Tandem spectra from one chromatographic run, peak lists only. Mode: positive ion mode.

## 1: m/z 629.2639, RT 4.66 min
strong (>30%): 347.1242 365.1387 629.2642
medium (5-30%): 222.0369 242.0672 339.1022 345.1094 357.1094 363.1259 381.1056 383.1322 399.1198 400.1311 401.1318 452.1831 506.1882 507.2011 627.2433

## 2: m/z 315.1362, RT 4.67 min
strong (>30%): 180.1016
medium (5-30%): 121.0897 134.0213 149.0591 150.0587 166.0885 179.0925 181.1056 222.0463 223.0479 240.0560 241.0564 258.0662 301.1567 303.1685 304.1769 315.1354
weak (<5%): 302.1539

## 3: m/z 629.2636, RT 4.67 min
strong (>30%): 345.1107 629.2677
medium (5-30%): 218.0502 222.0476 224.0585 236.0590 240.0496 258.0624 329.1222 341.1124 347.1264 365.1406 401.1474 481.2454 504.1805 506.1969 524.2119 627.2468

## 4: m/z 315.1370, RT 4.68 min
strong (>30%): 180.1008 303.1743
medium (5-30%): 122.0554 124.0782 149.0606 150.0622 170.0466 178.0512 181.1044 190.0903 204.0335 204.1007 222.0429 237.1551 240.0552 241.0609 295.0539 301.1628

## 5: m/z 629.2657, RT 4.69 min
strong (>30%): 345.1096 365.1346 627.2450 629.2693
medium (5-30%): 180.1004 222.0430 224.0621 240.0573 254.0681 346.1112 347.1280 359.1274 363.1249 396.2251 399.1259 401.1351 506.1974 508.2056

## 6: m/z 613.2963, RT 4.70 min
strong (>30%): 202.0826 311.1372 313.1566 323.1351 325.1514 511.2018 613.3041
medium (5-30%): 146.0623 303.1684 314.1534 324.1387 345.1754 395.2269 413.2384 414.2311 493.1998 529.2195 611.2836

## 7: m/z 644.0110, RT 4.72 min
strong (>30%): 644.0092
medium (5-30%): 135.1177 185.0275 193.1250 202.8851 204.0321 243.9284 244.1284 247.9334 345.0806 441.0227 457.7112 498.2586 503.0681 520.2558 555.2562 580.2054 641.0118

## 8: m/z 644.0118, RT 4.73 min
strong (>30%): 644.0055
medium (5-30%): 144.0789 144.1033 171.1033 180.0684 241.1120 275.1411 317.0696 346.0571 387.0664 418.2494 467.0237 487.2714 499.1998 515.0843 577.8032 585.2596 641.4034

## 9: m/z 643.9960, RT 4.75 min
strong (>30%): 124.0807 142.9392 181.0419 199.2252 214.8967 257.0150 299.2487 312.9156 342.1153 391.9801 392.3554 479.9863 482.1075 518.0080 538.0176 541.0681 603.0118 620.9174

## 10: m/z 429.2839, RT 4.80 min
strong (>30%): 429.2814
medium (5-30%): 96.0446 105.0662 133.0638 134.0121 137.0480 139.0535 154.9323 238.9676 242.7250 306.8902 309.2056 315.0738 349.1756 358.0094 386.1364 387.0276 403.4641

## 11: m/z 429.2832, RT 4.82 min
strong (>30%): 429.2826
medium (5-30%): 136.0626 285.0623 360.3680 389.0206 401.0085 413.3048 414.3087
weak (<5%): 110.0707 133.0596 135.1176 201.0277 213.0264 244.1393 343.1753 388.7620 394.4560 411.2481

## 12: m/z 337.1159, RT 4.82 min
strong (>30%): 162.0867 180.1053 201.1216 207.0980 210.9232 222.0502 251.0373 258.0683 260.0513 281.2788 287.0695 294.0942 306.0967 319.2179 329.1779 331.1657 331.2172

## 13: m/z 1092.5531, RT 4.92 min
strong (>30%): 507.1280 1092.5450
medium (5-30%): 151.1077 243.1440 331.1025 370.9960 427.3733 445.1387 489.1245 508.1281 536.6688 834.4298 858.9958 972.9836 987.9649 1035.2001 1089.4768 1090.0897

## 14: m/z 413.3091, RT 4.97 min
strong (>30%): 85.0261 149.0897 162.1164 182.9719 267.9406 271.2276 291.0897 372.0234 375.0456 375.1361 395.7355 413.3121
medium (5-30%): 117.9972 121.1033 158.9656 170.1111 218.9622 331.2159

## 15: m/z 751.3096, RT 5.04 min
strong (>30%): 437.1940 438.2000
medium (5-30%): 206.9799 224.0985 249.1601 252.2554 310.2127 311.1246 335.1325 337.1070 352.1434 380.0689 439.2011 440.8956 561.3367 578.9736 580.4022 751.3105

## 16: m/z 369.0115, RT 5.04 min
strong (>30%): 85.0279
medium (5-30%): 142.0844 147.1200 166.0826 189.1741 196.9264 260.9273 260.9540 270.0650 289.9369 302.1731 317.7206 336.0181 339.7434 340.1969 347.3649 351.2395 357.7325

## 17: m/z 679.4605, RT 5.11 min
strong (>30%): 679.4615
medium (5-30%): 86.0974 185.0117 203.1107 256.1202 292.9423 345.6775 353.0257 379.2820 409.0553 414.0243 419.0275 583.2311 613.3345 633.8065 642.2573 666.1190 677.3400

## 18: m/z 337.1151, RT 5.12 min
strong (>30%): 77.0197 109.1004 163.0109 171.0903 181.1087 195.1373 204.0330 209.0457 214.9778 230.9434 261.0604 264.8838 271.0700 313.1458 315.0836 316.1493 319.6632 335.2172

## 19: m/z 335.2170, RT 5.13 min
strong (>30%): 100.9908 109.1020 159.1144 170.1064 177.0592 191.9206 195.1248 201.0123 216.9218 263.2471 276.9383 287.2014 315.1374 331.2161 335.2192
medium (5-30%): 102.9540 265.1270 299.2079

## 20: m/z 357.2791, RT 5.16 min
strong (>30%): 357.2818
medium (5-30%): 81.0689 84.0904 85.0285 95.0824 119.0831 161.1056 161.1365 163.1460 175.1478 189.1624 228.8973 243.2136 247.1689 259.1154 309.9068 311.2042 329.9954

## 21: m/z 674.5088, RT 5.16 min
strong (>30%): 117.0752 233.1766 239.1339 244.0836 246.0716 275.9221 304.9119 315.1269 333.0882 350.2527 357.0280 367.2715 525.9797 537.0314 646.0242 658.4630 667.7575 674.5121

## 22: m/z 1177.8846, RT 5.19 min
strong (>30%): 357.2795 785.5912
medium (5-30%): 358.2824 375.2908 786.5980
weak (<5%): 161.1340 189.1641 195.1379 229.1948 247.1706 275.2018 339.2692 340.2749 359.2870 376.2924 749.5692 750.5812 787.6002

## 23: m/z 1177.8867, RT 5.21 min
strong (>30%): 357.2798 785.5978
medium (5-30%): 358.2828 375.2963 786.6010
weak (<5%): 195.1386 215.1775 244.2092 289.2177 301.2213 339.2655 359.2822 376.2964 393.2911 749.5770 787.5958 865.5241 935.9807

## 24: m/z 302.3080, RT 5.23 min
strong (>30%): 302.3046
medium (5-30%): 102.0567 106.0864 136.9224 180.1053 182.9617 223.0891 224.9052 259.2829 260.0572 276.9073 282.2762 283.1137 284.3021
weak (<5%): 95.0523 246.9877 259.1847 286.1467

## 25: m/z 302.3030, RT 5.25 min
strong (>30%): 89.0792 156.1316 158.1313 159.1197 173.1317 182.1667 193.9990 211.0621 224.9374 233.0773 259.1040 274.8983 276.9233 278.0588 283.1398 284.2964 295.9610

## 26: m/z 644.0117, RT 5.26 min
strong (>30%): 644.0099
medium (5-30%): 188.8280 252.9450 257.1192 260.0313 273.9179 301.0989 341.2484 399.9153 402.1026 415.1093 431.0105 457.3521 532.3815 576.5278 580.8575 611.4085 641.0036

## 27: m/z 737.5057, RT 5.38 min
strong (>30%): 737.5023
medium (5-30%): 117.0917 162.1169 184.0727 332.8882 335.3103 343.1598 359.8525 361.0085 371.1470 376.1140 394.1820 426.2145 426.4771 453.1238 484.1791 493.0239 533.3286

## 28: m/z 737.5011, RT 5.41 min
strong (>30%): 737.5023
weak (<5%): 160.9894 162.1129 184.0741 230.1634 335.2922 416.2955 428.1906 448.8947 572.8497 591.0151 622.0250 681.9760 682.2858 694.0247 706.0769 729.9976 735.2542

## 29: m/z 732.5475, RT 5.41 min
strong (>30%): 175.1343 732.5408
medium (5-30%): 104.1058 148.0761 179.9243 221.0822 226.1147 237.0205 268.8642 315.0131 367.1841 400.1665 466.9350 516.9470 654.5972 702.0919 715.5027 715.5420

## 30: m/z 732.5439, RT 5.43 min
strong (>30%): 285.1206 715.5253 732.5538
medium (5-30%): 117.0934 185.1319 243.9986 254.1208 289.9470 312.9785 327.9932 407.3056 480.3289 519.1276 521.1552 548.9335 630.1472 645.5552 714.8475

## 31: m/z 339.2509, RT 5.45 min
strong (>30%): 337.1039 339.2534
medium (5-30%): 329.1609 337.2317
weak (<5%): 97.1003 140.9898 164.0202 175.1088 203.1437 210.0842 228.9543 231.2307 264.0889 296.9564 297.1571 319.1954 320.2166 337.1552

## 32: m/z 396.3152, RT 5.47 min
strong (>30%): 394.2945
medium (5-30%): 85.0272 123.0872 195.1268 217.1844 243.0990 249.2561 301.0400 309.7310 335.9869 337.1155 337.1854 352.9502 354.8176 355.1613 366.9808 370.9508 379.0199

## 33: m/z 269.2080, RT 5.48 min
strong (>30%): 269.2114
medium (5-30%): 80.9468 81.0705 95.0789 103.0512 135.1164 136.0670 177.0444 188.9070 201.0021 217.9505 238.8511 247.0381 252.2647

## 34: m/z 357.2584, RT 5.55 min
strong (>30%): 357.2616
medium (5-30%): 81.0734 82.0737 83.0517 133.0452 136.1201 139.1135 215.1943 244.9260 313.8664 355.3012
weak (<5%): 159.0267 176.0741 257.0224 257.1144 302.9913 315.9385 338.3177

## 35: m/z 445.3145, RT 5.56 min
strong (>30%): 445.3130
medium (5-30%): 95.0500 101.0694 107.0535 133.0699 143.0744 156.0791 198.9643 235.0358 278.1815 290.9237 342.9030 374.9160 395.7305 405.2242 407.2864 416.2242 443.3316

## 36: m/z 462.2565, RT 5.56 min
strong (>30%): 419.2157 462.2594
medium (5-30%): 123.1147 136.0786 182.0838 185.0873 243.9904 267.2820 281.1331 299.2534 346.6694 386.9729 401.2080 411.4824 420.2183 421.2234 428.5196 460.2173

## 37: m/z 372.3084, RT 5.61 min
strong (>30%): 85.0291 372.3085
medium (5-30%): 102.0716 126.0518 135.1148 207.9516 211.2039 268.2616 282.0051 305.2025 307.9888 331.1583 337.2746 342.1247 349.2316 370.1974 370.3065 370.3358

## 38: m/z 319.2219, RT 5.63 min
strong (>30%): 319.2238
medium (5-30%): 97.1033 137.0602 145.0532 225.2288 225.9371 228.9809 230.9956 236.1379 239.8880 243.1017 251.0840 263.2368 271.2145 273.0257 274.0320 301.7409 317.2118

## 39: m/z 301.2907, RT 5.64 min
strong (>30%): 282.2796
medium (5-30%): 252.2668 264.2668 283.2867 284.2944
weak (<5%): 81.0683 83.0840 85.1010 93.0676 97.1008 123.1170 135.1190 204.8936 253.2728 254.2859 275.0779 285.2891 299.2590

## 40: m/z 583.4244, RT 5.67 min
strong (>30%): 311.1899 329.2000 347.2120 583.4233
medium (5-30%): 293.1830 312.1932 315.1105 330.2051 341.1312 348.2138
weak (<5%): 155.0105 221.0477 266.2877 313.1982 313.2596 331.1999 445.7214 455.9976

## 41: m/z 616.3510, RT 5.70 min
strong (>30%): 182.9682 243.9435 245.9384 246.9224 247.9321 267.9368 269.9382 274.9302 289.9441 313.2773 329.9581 393.9670 475.9908 477.9888 532.3015 540.0036 558.0076 616.3491

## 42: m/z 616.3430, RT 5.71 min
strong (>30%): 228.9119 243.9388 245.9383 247.9359 254.9263 267.9425 269.9392 274.9300 287.9474 313.2731 393.9738 413.9713 455.9880 475.9901 532.3001 540.0057 558.0142 616.3401

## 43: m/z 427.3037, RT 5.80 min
strong (>30%): 427.3033
medium (5-30%): 115.0364 115.0547 253.2660 255.9601 271.2874 286.2385 296.2925 305.8485 310.3324 339.9738 355.8977 381.7783 395.7705 408.2428 409.1241 425.2759 425.5145

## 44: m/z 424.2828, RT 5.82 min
strong (>30%): 252.2673 422.3244 424.2859
medium (5-30%): 105.0702 108.8745 127.0258 187.0282 211.1393 253.2723 270.2693 279.2277 335.2554 335.2899 346.9091 351.2473 401.1680 409.3685 411.0406

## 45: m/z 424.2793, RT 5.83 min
strong (>30%): 424.2814
medium (5-30%): 107.0879 128.1081 155.0126 177.1256 200.0588 252.2725 253.2702 270.2787 285.2491 301.2151 350.2450 365.2065 381.2420 406.2750 408.3143 409.3830 422.3243

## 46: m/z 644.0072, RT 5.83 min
strong (>30%): 539.2831 557.2890 644.0090
medium (5-30%): 80.9432 165.0126 190.9536 271.0998 272.9319 297.1223 317.0609 340.6929 461.8099 521.2831 540.2773 558.2841 583.1201 593.3112 599.3082

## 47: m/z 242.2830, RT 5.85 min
strong (>30%): 242.2833
medium (5-30%): 81.0728 85.0994 93.9745 139.1030 140.1395 180.0847

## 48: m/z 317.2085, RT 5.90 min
strong (>30%): 317.2095
medium (5-30%): 149.0606 298.3065
weak (<5%): 81.0706 105.0335 179.1391 190.9664 208.9665 216.1110 246.0709 255.1097 255.2934 256.1295 266.1704 280.2983 290.0803 297.2993 315.3220

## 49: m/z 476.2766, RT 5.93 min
strong (>30%): 313.2757 433.2292 434.2377 476.2794
medium (5-30%): 120.9666 140.9745 187.0369 196.8442 200.9463 217.0312 228.9775 317.2949 337.2702 339.3067 353.2155 396.7409 415.2153 435.0758

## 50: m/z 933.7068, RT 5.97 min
strong (>30%): 337.2053 355.2158 635.4556 636.4593
medium (5-30%): 243.0915 261.1011 319.1949 338.2087 343.2231 356.2186 373.2273 637.4620
weak (<5%): 225.0807 339.1982 357.2210 359.2068 374.2298 378.2314

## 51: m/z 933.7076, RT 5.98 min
strong (>30%): 337.2061 355.2158 635.4558 636.4608
medium (5-30%): 261.1022 338.2096 343.2223 356.2186 373.2254 637.4593
weak (<5%): 243.0914 319.1952 339.1944 357.2196 374.2289 631.4243 639.4545 641.4729

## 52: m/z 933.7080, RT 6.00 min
strong (>30%): 337.2071 355.2144 635.4550 636.4600
medium (5-30%): 261.1025 319.1960 338.2087 343.2260 356.2182 373.2256 637.4517
weak (<5%): 243.0893 339.2030 357.2209 359.2016 631.4163 639.4489 641.4824

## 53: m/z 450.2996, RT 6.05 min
strong (>30%): 313.2739 450.2999
medium (5-30%): 173.0240 216.0610 278.2837 279.2906 282.2763 393.2491 436.2816
weak (<5%): 142.0263 155.0096 239.2340 253.2584 278.2468 351.9865 432.3167 433.2947 437.2777

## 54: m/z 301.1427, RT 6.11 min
strong (>30%): 301.1383
medium (5-30%): 83.0503 147.1012 189.1496 232.9771 263.2409 266.2630 275.1470 279.0404 282.3140 285.1887 288.6915 293.1616
weak (<5%): 79.0218 85.0885 218.1823 264.2629 282.2243

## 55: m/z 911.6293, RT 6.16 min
strong (>30%): 911.6352
medium (5-30%): 117.0867 161.0033 321.2349 329.1069 388.1018 391.6602 454.2942 515.3519 549.8604 575.6630 645.2541 707.1818 707.6482 732.9658 742.9692 743.3145 825.6005

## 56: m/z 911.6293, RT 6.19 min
strong (>30%): 911.6335
medium (5-30%): 317.0560 437.2044 451.1866 454.2850 462.2468 659.2363 733.2510 865.3704 876.0350
weak (<5%): 104.1082 349.0313 455.2553 532.2338 578.5283 619.7001 641.0473 877.2499

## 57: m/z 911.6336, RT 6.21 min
strong (>30%): 218.1224 368.9241 399.2256 423.1722 423.2495 424.1387 424.2420 429.2226 442.8949 454.2895 460.2557 644.8649 719.2609 783.2554 796.2889 819.7213 864.2944 894.9136

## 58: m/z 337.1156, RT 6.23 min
strong (>30%): 123.0399 125.0232 131.0035 140.0023 180.1012 200.1107 239.0990 264.1210 289.1274 291.8724 299.1018 299.1353 314.0454 315.1553 319.1621 319.2885 332.3308 333.8949

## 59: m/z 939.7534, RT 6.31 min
strong (>30%): 339.2219 357.2324 639.4879 640.4919
medium (5-30%): 321.2114 340.2240 345.2372 358.2347 375.2419 641.4931
weak (<5%): 322.2131 341.2207 343.2149 359.2372 361.2232 376.2454 642.4958 645.5038

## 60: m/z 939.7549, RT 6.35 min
strong (>30%): 339.2213 357.2323 639.4881 640.4920
medium (5-30%): 321.2107 340.2245 345.2384 358.2345 375.2426 641.4938
weak (<5%): 322.2154 346.2411 359.2361 376.2465 642.4962 643.4811 645.5067

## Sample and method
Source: Homo sapiens
MS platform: impact
Study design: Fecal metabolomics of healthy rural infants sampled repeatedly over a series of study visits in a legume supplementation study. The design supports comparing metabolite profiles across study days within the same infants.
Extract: ethanol-water (9:1)
Material: feces
Time: day 12
Method: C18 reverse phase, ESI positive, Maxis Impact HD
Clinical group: healthy
Title: Malawi Legume Study
Repository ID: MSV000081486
